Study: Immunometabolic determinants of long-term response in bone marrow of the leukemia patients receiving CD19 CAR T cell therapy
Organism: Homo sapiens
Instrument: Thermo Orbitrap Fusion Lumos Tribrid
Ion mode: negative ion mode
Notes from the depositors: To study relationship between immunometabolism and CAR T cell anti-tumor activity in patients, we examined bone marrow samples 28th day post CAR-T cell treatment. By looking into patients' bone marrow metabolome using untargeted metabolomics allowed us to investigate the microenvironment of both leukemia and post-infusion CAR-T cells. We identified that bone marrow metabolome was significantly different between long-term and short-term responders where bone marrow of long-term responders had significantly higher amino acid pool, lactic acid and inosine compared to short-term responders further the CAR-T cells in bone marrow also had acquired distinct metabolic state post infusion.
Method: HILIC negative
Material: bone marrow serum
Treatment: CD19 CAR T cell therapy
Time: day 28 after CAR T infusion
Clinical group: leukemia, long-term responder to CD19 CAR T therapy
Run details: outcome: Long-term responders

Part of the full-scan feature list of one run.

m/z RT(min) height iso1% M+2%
165.1484 6.60 1.3e5 - -
182.9886 6.60 7.5e4 - -
199.1340 6.60 7.2e4 - -
155.0018 6.61 3.0e5 - -
512.0224 6.61 2.7e5 24 -
79.9573 6.61 2.7e5 - -
348.0080 6.61 2.6e5 - -
108.5134 6.61 2.1e5 - -
108.5110 6.61 1.9e5 - -
438.0367 6.61 1.8e5 - -
185.1184 6.61 1.0e5 - -
287.1500 6.61 8.8e4 - -
271.2279 6.61 7.5e4 - -
227.1653 6.61 7.1e4 - -
73.0294 6.62 6.2e5 5 -
179.0561 6.62 4.6e5 - -
463.0350 6.62 2.3e5 22 -
329.9973 6.62 9.9e4 - -
241.1083 6.62 9.8e4 - -
603.0052 6.62 9.8e4 - -
448.0244 6.62 7.5e4 - -
289.1659 6.62 7.1e4 - -
433.0376 6.62 7.1e4 - -
311.1688 6.63 2.3e5 14 -
325.1844 6.63 1.7e5 - -
341.9662 6.63 1.4e5 - -
479.0304 6.63 1.0e5 - -
297.1530 6.63 1.0e5 - -
79.9573 6.64 2.1e5 - -
128.0717 6.64 1.5e5 - -
551.1244 6.64 1.3e5 - -
339.2002 6.64 8.5e4 - -
135.8948 6.65 6.6e5 5 32
132.9002 6.65 3.0e5 - -
513.9855 6.65 1.9e5 - -
345.1652 6.65 1.5e5 - -
282.0844 6.65 1.4e5 - -
257.8192 6.65 1.2e5 - -
255.8222 6.65 1.1e5 - -
153.8686 6.65 8.1e4 - -
515.9823 6.65 8.1e4 - -
242.0519 6.66 1.2e5 - -
539.2506 6.66 9.3e4 34 -
145.0142 6.67 2.7e5 - -
245.0433 6.67 1.5e5 - -
251.1038 6.67 1.3e5 - -
156.0527 6.68 3.3e5 - -
94.9250 6.68 2.7e5 - -
441.1769 6.68 5.4e5 23 4
199.0585 6.68 4.3e5 - -
92.9280 6.68 4.0e5 - -
160.8421 6.68 7.7e4 - -
463.1591 6.68 7.7e4 - -
213.8798 6.68 7.4e4 - -
146.9830 6.69 9.8e4 - -
111.0200 6.69 9.1e4 - -
155.0098 6.69 8.7e4 - -
162.8391 6.69 7.1e4 - -
465.0507 6.70 9.4e5 13 8
487.0328 6.70 4.3e5 17 6
627.3761 6.70 1.7e5 30 -
357.1093 6.71 6.0e5 21 -
189.0405 6.71 1.3e5 - -
328.1515 6.72 2.0e5 - -
525.0349 6.72 1.6e5 - -
262.0136 6.72 1.5e5 - -
415.0682 6.72 8.8e4 - -
121.0295 6.73 2.4e5 - -
186.0772 6.73 1.4e5 - -
118.9268 6.73 1.0e5 - -
194.9886 6.73 6.8e4 - -
208.9346 6.74 5.5e5 - -
130.0510 6.74 3.0e5 - -
210.9315 6.74 2.2e5 - -
232.9247 6.74 1.7e5 - -
250.9816 6.74 7.7e4 - -
218.0934 6.75 1.3e5 - -
218.1033 6.75 7.7e4 - -
146.9659 6.76 3.3e5 - -
212.0904 6.76 2.7e5 - -
236.9529 6.76 2.1e5 - -
119.9469 6.76 2.0e5 - -
114.9340 6.76 2.0e5 - -
182.0319 6.76 1.8e5 - -
195.9058 6.76 1.4e5 - -
457.1718 6.76 1.4e5 23 -
298.1409 6.76 1.3e5 - -
272.8832 6.76 1.2e5 - -
286.9120 6.76 1.1e5 - -
455.2290 6.76 7.3e4 - -
217.0030 6.77 4.6e5 7 -
117.9286 6.77 4.5e5 - -
171.0275 6.77 1.5e5 - -
172.8305 6.77 1.4e5 - -
171.9469 6.77 1.3e5 - -
118.9268 6.77 1.0e5 - -
194.9059 6.78 8.7e5 - -
235.9536 6.78 9.2e4 - -
170.8332 6.78 2.7e5 - -
98.9719 6.78 2.2e5 - -
